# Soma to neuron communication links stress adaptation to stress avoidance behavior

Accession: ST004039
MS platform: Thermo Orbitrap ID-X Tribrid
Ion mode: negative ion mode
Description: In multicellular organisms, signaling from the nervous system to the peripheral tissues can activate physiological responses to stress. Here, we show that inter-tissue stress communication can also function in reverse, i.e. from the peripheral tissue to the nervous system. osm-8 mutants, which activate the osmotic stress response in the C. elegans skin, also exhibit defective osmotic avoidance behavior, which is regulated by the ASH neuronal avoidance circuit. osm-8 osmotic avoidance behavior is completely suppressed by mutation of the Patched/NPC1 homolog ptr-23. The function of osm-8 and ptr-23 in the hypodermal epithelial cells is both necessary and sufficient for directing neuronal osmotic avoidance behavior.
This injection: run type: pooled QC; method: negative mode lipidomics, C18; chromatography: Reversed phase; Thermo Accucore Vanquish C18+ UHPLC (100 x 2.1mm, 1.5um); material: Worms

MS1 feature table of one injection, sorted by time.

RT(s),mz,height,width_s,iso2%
667,416.0215,5.3e4,119,-
668,881.5655,5.5e4,12,-
668,425.2904,4.8e4,63,-
668,557.2965,4.6e4,12,-
668,563.3069,4.3e4,15,-
670,664.3964,2.9e5,9,-
670,662.4762,2.4e5,8,-
670,657.4731,1.4e5,8,-
671,812.5438,1.5e5,12,-
671,481.4259,5.7e4,9,-
671,365.2672,5.5e4,38,-
671,453.3581,5.1e4,29,-
671,349.1863,4.4e4,11,-
673,936.5937,1.5e5,9,-
673,371.2071,1.3e5,623,-
673,346.1585,5.1e4,105,-
673,543.3171,4.5e4,20,-
674,836.5432,7.8e4,6,-
674,898.5778,7.1e4,8,-
676,778.5592,3.2e5,9,-
676,746.5124,2.4e5,9,16
676,742.5389,1.1e5,14,-
676,830.5812,4.8e4,9,-
676,448.2265,4.6e4,70,-
678,775.5959,1.8e5,8,-
678,341.1966,1.3e5,632,-
678,832.5101,1.3e5,11,-
678,683.4886,1.2e5,9,-
678,270.2154,4.4e4,53,-
679,376.2055,4.6e4,17,-
679,321.1917,4.4e4,58,-
681,563.4677,1.8e5,14,-
681,1472.0697,8.6e4,21,-
681,373.2591,4.3e4,20,-
682,355.2122,7.9e4,451,-
682,323.1498,4.9e4,66,-
682,796.5488,4.8e4,12,-
684,483.3686,4.5e4,108,-
685,924.5933,2.4e5,14,-
685,886.5781,1.1e5,11,-
685,757.5014,9.1e4,14,-
685,651.2512,7.2e4,9,-
685,545.3328,5.6e4,27,-
685,267.1600,5.6e4,174,-
685,520.2842,5.5e4,23,-
685,289.9981,4.3e4,26,-
687,792.5536,2.4e5,11,18
687,770.5331,1.1e5,24,-
687,587.4889,1.1e5,8,-
687,587.3070,5.3e4,37,-
688,416.2003,4.6e4,26,-
690,353.3421,2.3e5,9,-
690,758.5331,1.7e5,11,-
690,770.4949,6.3e4,15,-
691,808.5487,1.4e5,9,-
691,796.5105,6.2e4,6,-
691,254.2204,5.0e4,78,-
693,761.5327,1.0e5,9,-
693,824.5435,1.0e5,9,-
693,467.3738,6.0e4,91,-
693,339.2173,5.4e4,145,-
693,281.1029,5.4e4,104,-
694,790.5384,1.1e5,12,-
694,808.5115,6.2e4,35,-
694,420.2315,5.0e4,64,-
696,898.5776,2.8e5,12,-
696,802.5592,7.7e4,9,-
696,676.4914,5.7e4,6,-
696,376.1689,5.3e4,136,-
696,816.5246,5.1e4,6,-
696,573.2913,5.0e4,177,-
697,655.5514,3.3e5,8,-
697,880.6059,2.6e5,24,16
697,819.5500,6.3e4,11,-
697,485.3116,5.0e4,44,-
697,290.1325,5.0e4,40,-
699,311.1135,5.7e4,104,-
700,555.3836,3.3e5,8,-
700,774.5290,1.2e5,9,-
700,780.5540,9.8e4,15,-
700,748.5275,9.8e4,9,-
700,912.5929,5.8e4,6,-
702,742.5379,1.4e5,9,-
702,773.5326,1.1e5,11,-
702,725.5122,6.9e4,14,-
702,788.5891,6.4e4,9,-
703,660.5416,2.9e5,8,-
703,645.4730,1.7e5,9,-
703,669.5307,1.3e5,9,-
703,365.2672,6.4e4,33,-
703,835.5114,4.9e4,8,-
703,309.1341,4.4e4,37,-
703,345.1187,4.4e4,35,-
705,688.4911,3.3e5,9,-
705,643.5514,2.8e5,8,-
705,719.5823,1.2e5,6,-
705,936.5930,9.4e4,6,-
705,739.5697,9.1e4,6,-
705,465.2336,6.2e4,43,-
705,314.0097,6.1e4,151,-
705,782.5332,5.8e4,6,-
705,589.2863,4.9e4,23,-
705,603.3019,4.4e4,30,-
706,674.5202,1.1e5,9,-
706,614.5359,1.0e5,6,-
706,431.2646,7.0e4,559,-
706,395.3162,5.5e4,162,-
706,373.2591,5.1e4,30,-
706,349.1863,5.1e4,12,-
706,371.1343,5.0e4,53,-
706,258.1426,5.0e4,122,-
708,713.5118,2.7e5,11,-
708,657.5308,2.5e5,9,-
708,733.5618,8.3e4,9,-
708,687.4962,5.7e4,11,-
708,483.3323,5.0e4,119,-
708,429.3217,4.5e4,47,-
709,1424.1518,9.7e4,6,-
709,875.5634,7.3e4,11,-
709,811.5686,6.7e4,9,-
709,573.3277,5.9e4,73,-
709,806.5814,4.5e4,12,-
711,730.5384,1.1e5,11,-
711,797.6032,1.0e5,9,-
711,455.3010,4.8e4,180,-
713,529.4470,2.2e5,9,-
713,811.6692,7.8e4,6,-
713,467.3374,4.6e4,61,-
713,448.2265,4.4e4,91,-
714,800.5437,3.1e5,9,13
714,894.6256,9.0e4,6,-
716,709.5047,9.1e4,12,-
716,758.5329,6.5e4,8,-
717,761.5328,1.5e5,9,-
717,255.1600,9.4e4,334,-
719,671.4888,3.3e5,11,-
719,415.1970,1.8e5,439,-
719,325.3110,5.3e4,119,-
720,950.6083,1.3e5,15,-
720,796.5097,9.8e4,8,-
720,503.2130,5.2e4,24,-
720,290.1324,4.7e4,55,-
720,439.3790,4.4e4,17,-
722,373.1864,3.4e5,815,-
722,808.5485,2.1e5,9,-
722,424.3792,7.7e4,8,-
722,473.2024,6.2e4,644,-
722,402.2210,4.9e4,82,-
722,281.1757,4.3e4,44,-
722,383.3162,4.3e4,49,-
723,962.6087,7.8e4,15,-
723,331.2125,4.9e4,133,-
725,603.4481,8.8e4,6,-
725,778.5387,8.5e4,9,-
725,471.2959,5.4e4,250,-
725,545.3328,4.4e4,46,-
726,822.5258,2.0e5,14,-
726,1483.0564,7.1e4,6,-
726,405.2489,5.0e4,41,-
726,309.2797,4.6e4,64,-
728,397.2228,6.7e4,270,-
728,415.3061,4.6e4,152,-
729,764.5225,2.4e5,8,-
729,585.4846,8.4e4,6,-
729,1475.0882,4.6e4,12,-
729,404.2366,4.5e4,24,-
731,784.5104,6.7e4,14,-
731,491.2129,4.4e4,56,-
732,854.5904,2.4e5,9,-
732,780.5538,8.5e4,20,-
734,365.2671,6.6e4,12,-
734,772.5491,5.5e4,23,-
735,700.3728,1.2e5,9,-
737,796.5104,9.9e4,12,-
737,645.2949,7.0e4,6,-
738,892.6059,1.2e5,14,-
738,792.5538,1.1e5,8,-
738,754.5286,1.1e5,9,-
738,748.5279,6.5e4,8,-
738,779.5423,5.4e4,6,-
738,349.1864,4.3e4,29,-
740,1486.0850,1.3e5,9,53
740,834.5674,5.5e4,15,-
741,784.5486,3.2e5,9,-
741,816.5750,1.6e5,15,-
741,758.5329,1.5e5,12,-
741,830.6425,1.0e5,11,-
741,830.6322,6.6e4,8,-
743,728.5228,3.9e5,9,11
743,788.5440,2.0e5,12,-
743,383.2435,8.5e4,557,-
743,295.1551,4.8e4,12,-
743,469.3167,4.3e4,12,-
745,814.5590,6.9e4,8,-
745,561.3278,6.0e4,404,-
745,617.3173,4.7e4,14,-
746,787.5483,1.9e5,9,-
746,657.5306,1.4e5,6,-
746,833.5661,7.1e4,20,-
746,447.1868,5.4e4,219,-
746,850.5586,4.9e4,8,-
748,912.5932,3.6e5,17,16
748,443.4101,1.2e5,8,-
748,761.5322,1.1e5,14,-
749,794.5693,2.3e5,9,-
749,894.6214,1.9e5,9,-
749,767.6031,1.6e5,9,-
749,760.5273,1.0e5,8,-
749,676.4914,9.2e4,9,-
749,810.5620,4.6e4,8,-
751,313.0783,3.4e5,9,-
751,806.5692,9.6e4,11,-
751,314.0775,6.3e4,9,-
751,543.2806,5.1e4,37,-
751,453.3581,4.7e4,35,-
751,315.0753,4.3e4,6,-
752,723.5199,2.3e5,9,-
752,297.0469,1.2e5,9,-
752,826.5591,1.1e5,9,-
752,427.3425,6.7e4,76,-
752,573.3276,4.3e4,37,-
754,513.2700,5.6e4,268,-
754,376.2053,5.4e4,46,-
754,563.3067,5.0e4,24,-
754,439.3060,4.7e4,56,-
754,587.3068,4.5e4,30,-
755,443.2470,3.6e5,11,-
755,808.5488,2.6e5,9,-
755,387.2020,2.3e5,767,-
755,403.2333,1.4e5,300,-
755,863.5641,1.2e5,15,-
755,413.2176,1.2e5,475,-
755,701.5120,9.2e4,11,-
755,353.2693,8.4e4,105,-
755,792.5749,8.4e4,11,-
755,471.2232,8.0e4,331,-
755,399.1657,7.4e4,79,-
755,757.5568,5.6e4,32,-
755,305.1240,5.5e4,430,-
755,559.2755,4.9e4,27,-
755,517.2286,4.8e4,108,-
755,405.2489,4.5e4,26,-
755,411.2383,4.3e4,70,-
755,429.3217,4.3e4,12,-
755,497.3843,4.3e4,55,-
757,709.5509,3.9e5,9,-
757,846.5252,3.7e5,11,-
757,446.2472,5.6e4,75,-
757,455.3737,5.4e4,40,-
757,537.3461,5.2e4,46,-
757,409.3319,4.9e4,84,-
757,469.2439,4.7e4,149,-
757,513.3064,4.4e4,46,-
758,820.6159,1.9e5,8,-
758,864.6106,1.3e5,11,-
758,917.6013,1.0e5,6,-
758,485.3115,6.8e4,111,-
758,467.3738,6.3e4,151,-
758,589.3228,5.8e4,61,-
758,589.2862,5.5e4,75,-
758,477.3066,4.8e4,18,-
758,534.3000,4.7e4,15,-
758,485.3481,4.3e4,11,-
760,798.5638,1.2e5,11,-
761,520.2841,4.7e4,37,-
763,720.3542,3.9e5,8,-
763,822.5258,6.7e4,8,-
763,713.5120,5.9e4,8,-
763,334.1586,5.2e4,52,-
763,545.3327,4.5e4,21,-
764,962.6085,1.7e5,8,-
764,786.5642,1.3e5,14,-
764,685.5615,9.3e4,8,-
764,784.5097,5.1e4,9,-
764,253.1807,4.7e4,18,-
764,411.2748,4.4e4,58,-
766,437.2387,4.5e4,43,-
767,848.5412,1.3e5,9,-
767,365.2669,5.9e4,31,-
767,820.5956,5.6e4,12,-
769,894.6215,2.0e5,11,-
770,402.2210,4.4e4,15,-
772,788.5435,3.4e5,11,-
772,685.5042,1.6e5,9,-
772,722.5123,1.4e5,9,-
772,473.3995,5.5e4,9,-
772,401.2904,5.4e4,44,-
772,647.4886,5.3e4,12,-
772,373.2591,5.0e4,65,-
772,349.1864,4.7e4,81,-
772,261.1705,4.7e4,177,-
772,507.2807,4.3e4,29,-
773,810.5258,3.0e5,11,-
773,389.1813,2.6e5,979,-
775,663.5331,2.0e5,9,-
775,769.5801,1.5e5,9,-
775,705.3159,1.4e5,9,-
775,627.5550,1.3e5,6,-
775,645.2951,9.7e4,9,-
775,1358.0903,9.4e4,6,-
775,773.6137,9.2e4,9,-
775,772.5093,9.2e4,6,-
775,760.5492,8.5e4,20,-
775,749.5923,7.7e4,8,-
775,1458.0540,6.9e4,6,-
775,741.5489,6.7e4,6,-
775,673.5614,6.4e4,6,-
775,395.1919,5.1e4,85,-
777,787.5388,1.1e5,6,-
777,748.5275,9.0e4,8,-
777,563.2705,4.8e4,30,-
778,850.5952,2.1e5,8,-
778,815.6607,2.0e5,9,-
778,736.5279,2.0e5,9,-
780,819.6219,3.4e5,9,16
780,760.5274,1.7e5,9,-
780,615.4836,1.1e5,8,-
780,759.5538,9.3e4,8,-
780,393.2125,5.2e4,61,-
781,792.5747,1.4e5,9,-
781,784.5120,1.4e5,8,-
781,742.5383,1.2e5,12,-
783,938.6089,2.2e5,11,-
783,746.5331,8.0e4,8,-
783,771.5171,6.4e4,9,-
783,543.3169,4.8e4,15,-
784,685.5617,8.1e4,6,-
784,900.5932,7.7e4,15,-
784,609.4729,5.1e4,8,-
784,770.5696,4.6e4,8,-
784,289.9981,4.5e4,66,-
786,397.1864,8.5e4,624,-
786,810.5643,6.6e4,8,-
786,659.4892,5.5e4,6,-
786,289.9925,4.9e4,46,-
786,409.2955,4.4e4,61,-
786,460.2630,4.4e4,17,-
787,772.5489,3.1e5,11,-
787,1488.1002,1.1e5,9,-
787,780.5535,8.4e4,8,-
787,427.2696,6.6e4,43,-
787,416.2366,5.7e4,72,-
787,577.3228,4.8e4,59,-
789,495.4778,2.1e5,9,-
789,880.6058,1.9e5,11,-
790,806.5692,1.5e5,8,-
790,584.5257,8.4e4,8,-
790,844.6591,8.2e4,12,-
790,844.5530,7.4e4,12,-
790,295.1550,5.1e4,12,-
790,820.5616,4.3e4,15,-
793,926.6090,3.0e5,20,-
793,706.3178,7.2e4,26,-
793,311.1135,5.4e4,228,-
795,718.3139,2.3e5,11,-
796,710.5117,6.4e4,9,-
796,545.3329,5.2e4,34,-
796,767.5417,4.6e4,11,-
796,281.1030,4.4e4,26,-
796,483.3686,4.3e4,61,-
798,527.5040,3.3e5,8,-
798,685.5041,2.2e5,14,-
798,699.5773,2.1e5,8,-
798,471.2958,5.4e4,67,-
799,859.6502,2.2e5,9,-
799,573.3277,6.5e4,32,-
801,810.5258,1.7e5,12,-
801,822.5261,7.8e4,9,-
801,847.5807,6.5e4,21,-
801,726.5321,5.9e4,20,-
801,478.2373,4.6e4,55,-
801,563.3074,4.3e4,11,-
804,851.6481,2.6e5,11,-
804,365.2670,6.9e4,37,-
804,774.5638,6.7e4,12,-
805,449.3608,1.2e5,9,-
805,619.4428,8.1e4,9,-
805,635.4889,7.8e4,15,-
807,543.4627,3.6e5,8,-
807,706.3180,5.4e4,8,-
807,438.3949,5.0e4,6,-
809,727.5274,1.8e5,11,-
809,894.6217,1.5e5,12,-
809,742.5392,1.2e5,8,-
809,860.5410,1.0e5,8,-
809,334.1587,6.1e4,29,-
809,577.2861,4.8e4,61,-
809,415.1605,4.6e4,34,-
809,806.5911,4.4e4,8,-
809,845.6360,4.3e4,8,-
810,577.4811,7.1e4,6,-
810,337.2360,5.1e4,34,-
810,748.5493,4.4e4,6,-
812,782.5695,2.1e5,9,-
812,673.5041,1.5e5,34,-
812,437.3056,1.2e5,8,-
812,798.5641,4.8e4,12,-
813,772.5489,2.5e5,11,-
813,596.5258,2.2e5,9,-
813,736.5281,2.1e5,15,-
